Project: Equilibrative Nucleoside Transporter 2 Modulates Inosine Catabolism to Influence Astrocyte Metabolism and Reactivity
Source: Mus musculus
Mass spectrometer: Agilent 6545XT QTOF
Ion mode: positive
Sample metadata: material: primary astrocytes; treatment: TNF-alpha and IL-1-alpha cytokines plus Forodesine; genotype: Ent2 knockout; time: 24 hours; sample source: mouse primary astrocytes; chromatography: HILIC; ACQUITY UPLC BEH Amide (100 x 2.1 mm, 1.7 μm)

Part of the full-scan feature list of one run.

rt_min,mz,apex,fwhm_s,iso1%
15.64,109.101,2.9e2,12,-
15.66,139.075,3.5e2,12,-
15.68,82.065,3.7e2,19,-
15.69,288.288,3.4e2,3,-
15.69,241.002,2.5e2,4,-
15.74,139.094,2.9e2,13,-
15.75,152.070,3.2e2,7,-
15.76,119.087,3.2e2,3,-
15.76,421.328,2.8e2,3,-
15.77,105.954,4.1e2,25,-
15.77,74.096,3.0e2,5,-
15.79,81.913,3.2e2,11,-
15.83,393.285,3.0e2,2,-
15.84,124.076,4.1e2,10,-
15.84,91.054,2.6e2,12,-
15.84,399.347,3.3e2,12,-
15.87,99.972,3.7e2,15,-
15.89,121.101,4.1e2,7,-
15.89,152.070,3.9e2,3,-
15.92,183.101,3.0e2,3,-
